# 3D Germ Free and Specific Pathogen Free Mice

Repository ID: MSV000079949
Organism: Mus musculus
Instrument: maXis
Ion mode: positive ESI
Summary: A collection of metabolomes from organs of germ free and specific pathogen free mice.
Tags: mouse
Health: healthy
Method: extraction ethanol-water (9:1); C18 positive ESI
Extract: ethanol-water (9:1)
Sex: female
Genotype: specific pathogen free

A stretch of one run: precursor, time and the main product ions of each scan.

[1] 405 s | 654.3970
Abundant, over 33%	184.0725
Less abundant, 8 to 33%	333.2045	478.3181	334.2064	343.2229	177.1590	496.3324	336.1116	654.3908	652.3864	541.2485	248.1210
Low abundance, up to 8%	113.8675	335.2115

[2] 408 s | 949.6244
Abundant, over 33%	496.3389
Less abundant, 8 to 33%	497.3394	184.0738	104.1081	518.3221	496.0028	498.3471
Low abundance, up to 8%	478.3266	497.1471	519.3280	459.2382	512.3522	185.0771	479.3358

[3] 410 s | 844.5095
Abundant, over 33%	518.3196	184.0729
Less abundant, 8 to 33%	459.2434	519.3254	175.1382	544.3225	824.4961	844.5170	105.0676	104.1086	185.0880	120.9641	681.3287	828.5300

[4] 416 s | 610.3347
Abundant, over 33%	184.0742	313.2713	469.3154
Less abundant, 8 to 33%	184.0991	139.0403	282.3147	139.0631	271.9805	388.9080	470.3188	261.0800	413.1278	166.0876	315.3243

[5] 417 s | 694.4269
Abundant, over 33%	184.0728
Less abundant, 8 to 33%	185.0755	692.4061	606.3719	433.2911	200.0837	508.3333	64.0815	86.0960	283.0177	205.0546	85.0992
Low abundance, up to 8%	503.7364	508.4005

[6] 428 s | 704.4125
Abundant, over 33%	184.0739
Less abundant, 8 to 33%	561.3635	645.3328	702.4084	355.1954	704.4051	153.9467	482.2249	378.2673	242.0739	411.2182	103.0417	279.2730	147.0820

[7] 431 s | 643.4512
Abundant, over 33%	317.2077	184.0724	349.2352
Less abundant, 8 to 33%	318.2126	199.0713	286.9862	350.2346	111.9179	339.2937	599.2944	506.3672	105.1204	329.0568	399.2467

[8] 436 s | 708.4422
Abundant, over 33%	184.0742
Less abundant, 8 to 33%	185.0750	658.3985	86.0961	313.2783
Low abundance, up to 8%	341.3036	567.3460	659.4278	496.3271	475.3496	339.2864	135.0837	387.2077	565.4225

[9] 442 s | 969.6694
Abundant, over 33%	969.6708
Less abundant, 8 to 33%	99.0813	560.3657	351.3198	605.5445	86.0978	321.1468	466.3468	597.2039	819.2491	894.4384	117.0886	118.0953	756.4141

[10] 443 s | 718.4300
Abundant, over 33%	184.0733
Less abundant, 8 to 33%	373.2399	157.1277	104.1080	397.2357	138.0243	291.1741	185.0782	698.4486	280.0615
Low abundance, up to 8%	236.1329	95.0840	491.2997	597.2968

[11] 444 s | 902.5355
Abundant, over 33%	184.0738
Less abundant, 8 to 33%	341.3038	902.5390	185.0772
Low abundance, up to 8%	900.5234	884.5375	339.2884	592.3904	369.2143	886.5475	899.5142	480.3027	239.9913	643.7205

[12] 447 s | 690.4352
Abundant, over 33%	184.0728
Less abundant, 8 to 33%	690.4276	688.4117	505.3460	478.3392
Low abundance, up to 8%	524.3779	186.0810	341.3033	630.3594	546.3733	104.1093	373.2400	362.0006	629.5124

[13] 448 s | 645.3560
Abundant, over 33%	184.0731
Less abundant, 8 to 33%	461.2857	585.2839	587.2984	487.2803	546.3550	439.3053	53.8970	81.9331	463.2898	367.2785	387.2129	185.0787	264.9229

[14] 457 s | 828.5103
Abundant, over 33%	184.0720
Less abundant, 8 to 33%	104.1060	812.5234	86.0979	186.0779	357.1490	685.4550	811.4978	247.2543	530.1558	446.1669	670.4913
Low abundance, up to 8%	207.1292	299.0553

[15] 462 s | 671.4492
Abundant, over 33%	347.2172	184.0759
Less abundant, 8 to 33%	348.2242	478.3565	348.2829	217.1141	183.9163	95.0841	178.1156	343.2375	146.9884	86.0998	351.2569	499.3741

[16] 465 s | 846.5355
Abundant, over 33%	184.0728
Less abundant, 8 to 33%	185.0792	828.5532	727.2709	673.4331	473.2318	433.3487	812.5434	844.5173	846.5424	351.2528	413.2366
Low abundance, up to 8%	151.1553	98.9863

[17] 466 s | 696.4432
Abundant, over 33%	184.0729
Less abundant, 8 to 33%	439.3375	646.4039	185.0739
Low abundance, up to 8%	647.4082	556.3494	133.0854	395.3094	375.2578	439.4487	317.2082	369.2157	109.0658	694.4118

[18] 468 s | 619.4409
Abundant, over 33%	184.0725	619.4381
Less abundant, 8 to 33%	481.3540	185.0776	80.1151	125.0014	104.1121	323.1485	173.0843	482.3392	573.3572	479.3767	343.2335	403.2163

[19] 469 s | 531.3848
Abundant, over 33%	531.3852
Less abundant, 8 to 33%	252.1956	264.2372	443.4964	101.0579	327.2782	491.7801	394.2617	372.1574	124.9958	171.9669	503.1210	288.9227	134.0942

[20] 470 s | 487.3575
Abundant, over 33%	487.3600
Less abundant, 8 to 33%	310.0380	215.0919	427.2096	186.0793	104.1020	92.9868	219.1398	430.8081	197.0779	445.3615	345.2845	341.2186	393.1969

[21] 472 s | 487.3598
Abundant, over 33%	487.3588
Less abundant, 8 to 33%	141.0724	367.1892	445.2946	267.1211
Low abundance, up to 8%	387.2090	271.0209	429.2543	280.9007	249.0207	332.9997	173.0087	274.0038	315.2294

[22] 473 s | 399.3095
Abundant, over 33%	399.3070
Less abundant, 8 to 33%	397.3151	296.2962	121.0998	327.1527	280.2680	119.0848	184.0766	199.1538	377.1559	161.0087	164.0192	161.0920	175.1462

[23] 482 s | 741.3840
Abundant, over 33%	481.3531	184.0709	482.3530
Less abundant, 8 to 33%	141.0526	109.0991	342.3111	171.0894	201.1282	375.2814	133.0947	383.2405	591.3599	117.0930	286.2796

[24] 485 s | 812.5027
Abundant, over 33%	184.0725
Less abundant, 8 to 33%	185.0783	812.5016	377.2569	637.4708
Low abundance, up to 8%	361.1530	809.5695	655.4734	455.0317	97.1026	722.3629	796.5174	186.0746	203.0552

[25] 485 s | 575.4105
Abundant, over 33%	575.4077
Less abundant, 8 to 33%	206.1288	164.0366	242.2875	377.2582	369.3550	93.0768	184.0669	158.9867	251.0979	433.8410	227.1295	215.1381	405.2261

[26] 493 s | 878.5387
Abundant, over 33%	184.0744
Less abundant, 8 to 33%	185.0757	876.5291	874.5389	878.5305	476.4035	858.5915	696.4860	817.4617	104.1089	858.5243	819.4875	222.8900	156.8340

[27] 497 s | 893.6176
Abundant, over 33%	184.0725
Less abundant, 8 to 33%	893.6191	207.9955	524.4190	835.4888	858.5082	578.3192	337.9952	491.3885	876.5498	891.5771	99.0419	189.0495	638.4818

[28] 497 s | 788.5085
Abundant, over 33%	184.0728
Less abundant, 8 to 33%	645.4752	788.5151	395.3493	131.0845	654.5645
Low abundance, up to 8%	256.8227	267.1179	313.2751	605.5610	183.1704	341.3094	378.2531	786.5439

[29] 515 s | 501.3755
Abundant, over 33%	501.3778
Less abundant, 8 to 33%	209.1713	111.0408	216.8973	328.2105	341.3104	454.1891	256.9277	499.3795
Low abundance, up to 8%	499.3313	151.1140	314.2770	361.2142	313.2752

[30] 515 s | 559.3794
Abundant, over 33%	559.3801
Less abundant, 8 to 33%	125.9467	253.0836	478.3228	226.1036	333.2498	242.2787	469.1247	81.0699	339.2935	137.1360	205.1629	541.4199	164.9292

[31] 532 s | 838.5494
Abundant, over 33%	184.0737
Less abundant, 8 to 33%	835.5837	697.4991	178.1258	185.0752	836.5930	838.5544	539.3395	184.0022	283.0229	340.2896	567.7681
Low abundance, up to 8%	330.0635	339.2856

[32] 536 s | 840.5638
Abundant, over 33%	184.0738
Less abundant, 8 to 33%	838.5636	543.4099	782.5947	397.3817	840.5657	140.0775	109.1032	199.1287	777.4593	341.3037	179.0371	223.0885	183.1136

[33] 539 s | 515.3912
Abundant, over 33%	515.3925
Less abundant, 8 to 33%	123.1227	89.0462	135.1228	139.0490	280.9903	351.8530	165.1129	215.9876	404.2708	203.9913	397.2115	480.6773	512.9915

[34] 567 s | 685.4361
Abundant, over 33%	685.4302
Less abundant, 8 to 33%	115.0756	391.0161	608.3857	496.2603	426.7864	515.7734	622.2413	244.8815	311.2642	87.0467	682.3902	443.2621	364.1483

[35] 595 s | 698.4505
Abundant, over 33%	698.4497
Less abundant, 8 to 33%	87.0461	261.1698	229.1478	203.1291	206.1294	88.0475	287.1840	201.1258	200.1194
Low abundance, up to 8%	264.1761	279.1710	424.8180	190.9044

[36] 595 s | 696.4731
Abundant, over 33%	87.0438	200.1218	261.1691	663.4451	664.4548	229.1391	81.0306	693.4467	694.4731	171.1036	417.2478	174.8412	494.3011	101.0960

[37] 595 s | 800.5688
Abundant, over 33%	184.0737
Less abundant, 8 to 33%	783.5366	743.4622	309.2025	738.4800	798.5652	185.0794	447.7310	605.5557	575.4927	708.4457	744.8320	71.9153	661.6212

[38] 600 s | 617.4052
Abundant, over 33%	617.4040	157.1201	615.5742
Less abundant, 8 to 33%	94.1001	215.1796	615.4319	82.9493	214.2300	259.1728	371.2344	490.3713	614.9250	322.2243	352.8015

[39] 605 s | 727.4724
Abundant, over 33%	685.4345	686.4370
Less abundant, 8 to 33%	687.4391	727.4758	87.0464
Low abundance, up to 8%	261.1741	258.1703	203.1318	175.1384	210.0407	685.5350	195.8024	235.1568	269.2666

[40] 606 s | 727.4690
Abundant, over 33%	685.4344	686.4406
Less abundant, 8 to 33%	687.4350	727.4665
Low abundance, up to 8%	725.4821	685.5488	234.1764	88.0494	703.4444	200.1236	345.7271	171.1003	720.0968

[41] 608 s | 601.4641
Abundant, over 33%	601.4650
Less abundant, 8 to 33%	446.7264	158.9597	285.8130	550.4403	233.1766	96.9189	185.1316	360.9049	335.0635	358.1271	194.9993	226.9835	277.1454

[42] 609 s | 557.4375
Abundant, over 33%	557.4355
Less abundant, 8 to 33%	190.1272	83.0669	489.6709	294.2792	321.2219	258.9549	228.9159	104.1040	495.3440	216.9177	555.2723	91.9775	222.9729

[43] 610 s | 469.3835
Abundant, over 33%	469.3813
Less abundant, 8 to 33%	275.1527	239.1510	176.1601	427.2787	467.3602	299.0790	425.3045	451.2319	342.2873	396.3875	425.2718	421.2149	384.1358

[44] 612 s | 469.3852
Abundant, over 33%	469.3874
Less abundant, 8 to 33%	184.8906	466.4587	121.0646	240.9190	80.9482	181.0884	343.3072	248.1210	282.2813	467.3092
Low abundance, up to 8%	201.0493	425.2845	274.0002

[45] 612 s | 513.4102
Abundant, over 33%	513.4109
Less abundant, 8 to 33%	336.8117	185.0799	439.2075	133.0856	177.1061	427.2709	445.3570	337.8595	307.1534	326.7785	365.7998	256.2716	283.2565

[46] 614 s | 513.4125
Abundant, over 33%	513.4110
Less abundant, 8 to 33%	381.7967	283.2608	511.3637	128.8749	223.0711	89.0557	285.8028	96.0829	475.3671	135.0075	254.2489	255.1435	292.2337

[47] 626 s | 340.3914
Abundant, over 33%	340.3922
Less abundant, 8 to 33%	338.3366	280.2210
Low abundance, up to 8%	295.1872	225.1121	136.1228	298.2102	212.2036	114.1031	145.0929	131.0820	117.9593	296.2876	215.1442

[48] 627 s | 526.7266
Abundant, over 33%	523.3398	184.8825	524.8325	278.2579	190.9027	383.3340	191.8996	487.2455	288.9429	501.8108	247.1231	371.1762	457.3291	441.1342

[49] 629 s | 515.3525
Abundant, over 33%	515.3527
Less abundant, 8 to 33%	335.1393	128.1086	354.8157	512.9556	318.7861	325.8414	291.8053	309.0970	309.1215	232.0999	255.2067	90.9774	242.8451

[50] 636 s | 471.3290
Abundant, over 33%	471.3265
Less abundant, 8 to 33%	158.0160	301.9465	386.0516	469.3811	427.2916	244.2939	342.3209	140.9637	469.1541	343.0974	270.1443	284.0810
Low abundance, up to 8%	469.3311

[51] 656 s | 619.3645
Abundant, over 33%	619.3647
Less abundant, 8 to 33%	296.8998	573.3618	250.2543	158.9702	335.0258	581.0356	594.3986	615.6525	515.3298	429.3806	560.5168	458.9238	368.2401

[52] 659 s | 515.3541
Abundant, over 33%	515.3585
Less abundant, 8 to 33%	353.2264	140.9801	328.9884	160.0388	487.3814	263.9721	381.8160	494.4018	513.3651	148.9323	213.0093	158.9668	381.2002

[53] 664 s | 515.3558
Abundant, over 33%	515.3564
Less abundant, 8 to 33%	341.8148	475.2296	158.9625	190.9020	369.2310	269.8710	181.9625	242.8461	250.9229	252.8726	314.9974	422.1928	411.2811

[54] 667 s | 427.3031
Abundant, over 33%	427.3036
Less abundant, 8 to 33%	184.8886	226.9536	399.9070	90.9777	425.2895	149.1025	242.8394	425.3617	151.0165	425.4552	261.0644	120.9883	199.9914

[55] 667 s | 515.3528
Abundant, over 33%	515.3497
Less abundant, 8 to 33%	107.9685	282.8299	242.8517	381.7952	343.2158	311.1700	469.3191	115.9645	369.1233	408.7886	379.7858	513.0421	345.1963

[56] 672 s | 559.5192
Abundant, over 33%	559.5169
Less abundant, 8 to 33%	515.3309	79.9945	302.2104	186.9134	205.0782	120.0067	388.2671	423.9797	557.3704	147.9159	158.9632	310.8622	438.0396

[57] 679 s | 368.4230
Abundant, over 33%	368.4206
Less abundant, 8 to 33%	324.3257	325.3309
Low abundance, up to 8%	325.2065	326.3281	151.1743	202.2312	248.1575	85.1007	349.3281	96.0767	110.1039	186.9063	308.1458

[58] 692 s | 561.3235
Abundant, over 33%	559.5132	559.3806	561.3207
Less abundant, 8 to 33%	216.9257	282.2763	330.8470	336.9930	90.9746	256.2675	289.1549	558.8735	513.3680	107.9660	87.0446

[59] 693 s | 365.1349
Abundant, over 33%	183.1857	110.0956	138.0472	163.0043	183.2045	190.0338	196.8570	82.9416	126.9767	263.0323
Less abundant, 8 to 33%	352.3890	277.0977

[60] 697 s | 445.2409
Abundant, over 33%	445.2373
Less abundant, 8 to 33%	399.2292	400.2356	90.9774	309.1284	354.2922	176.0601	233.1276	175.0414	226.1094	212.1400	113.0587	273.0698	443.2955

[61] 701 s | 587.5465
Abundant, over 33%	587.5475
Less abundant, 8 to 33%	496.7830	120.9860	158.9684	124.0885	351.2085	573.7623	134.0183	523.9542	480.4989	160.0339	489.2708	181.9452	192.0375

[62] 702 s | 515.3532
Abundant, over 33%	515.3555
Less abundant, 8 to 33%	106.9691	426.8029	469.3045	269.0673	412.2679	95.0841	186.9371	222.9700	256.2685	410.7880	447.2218	263.1011	80.9464

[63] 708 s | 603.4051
Abundant, over 33%	603.4031
Less abundant, 8 to 33%	162.9971	396.9995	357.1435	255.2213	600.4787	198.9456	200.1249	270.9178	121.0028	93.9607	122.0437	80.9442	170.9041

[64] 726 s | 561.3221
Abundant, over 33%	561.3223	559.5182	559.3803
Less abundant, 8 to 33%	516.3100	515.3170	158.9652	254.9810	457.2726	313.1076	80.9481	152.9815	242.2783	159.9608	218.1195

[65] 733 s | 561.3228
Abundant, over 33%	559.5154	559.3780	561.3234
Less abundant, 8 to 33%	90.9794	513.3477	218.9162	120.0019	300.8493	498.3307	517.3459	270.2915	278.2051	184.8887	254.9814

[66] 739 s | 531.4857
Abundant, over 33%	531.4877
Less abundant, 8 to 33%	158.9635	226.9529	120.9884	487.3302	354.8283	189.0087	174.0092	529.3450	266.9006	260.9425	270.9754	90.9758	231.0598

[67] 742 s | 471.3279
Abundant, over 33%	471.3293
Less abundant, 8 to 33%	287.1680	412.0896	279.0009	186.8716	255.0381	469.3877	222.9518	277.1016	339.0074	82.9418	322.8409	206.9287	425.3213

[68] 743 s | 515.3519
Abundant, over 33%	515.3505
Less abundant, 8 to 33%	513.4053	469.3027	415.8108	474.2704	252.8810	308.1923	184.8824	176.0621	216.9234	460.1816	309.8766	335.2155	323.1556

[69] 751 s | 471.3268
Abundant, over 33%	471.3293
Less abundant, 8 to 33%	216.9201	134.0221	335.7729	469.3840	252.8717	379.9596	255.1560	107.9644	115.9665	108.0015	178.9841	469.3184	157.9061

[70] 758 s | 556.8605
Abundant, over 33%	216.9232	218.9218	387.0792	103.0741	554.3412	554.8568	158.9568	421.2682	536.5505	405.9710	322.1269	131.0751	284.2651	218.9776

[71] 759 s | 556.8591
Abundant, over 33%	226.9516	216.9261	253.2568	205.0911	218.9178	554.5030	133.0876	361.0469	403.2155	395.9598	222.8655	157.9931	349.9309	294.9370

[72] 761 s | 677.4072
Abundant, over 33%	677.4070
Less abundant, 8 to 33%	473.0035	210.0578	438.2839	162.0496	447.2767	336.9872	386.9939	324.9023	299.1279	316.0134	358.9511	226.9479	161.0163

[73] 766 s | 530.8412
Abundant, over 33%	226.9522	158.9636	90.9807
Less abundant, 8 to 33%	362.9203	226.9893	117.0545	327.0090	190.9319	396.9190	319.1876	529.3240	271.9774	363.2120	187.1493

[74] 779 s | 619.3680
Abundant, over 33%	619.3687	617.4203
Less abundant, 8 to 33%	617.4643	537.4183	617.4003	594.3914	195.0244	330.1244	158.0388	571.4991	90.9738	106.9651	331.0875	335.2237

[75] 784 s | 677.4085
Abundant, over 33%	677.4086	537.3981
Less abundant, 8 to 33%	538.3982	339.2385	619.4675	634.4090	131.0707	132.9503	506.3499	630.5296	226.9442	533.3326	596.3935	210.0519
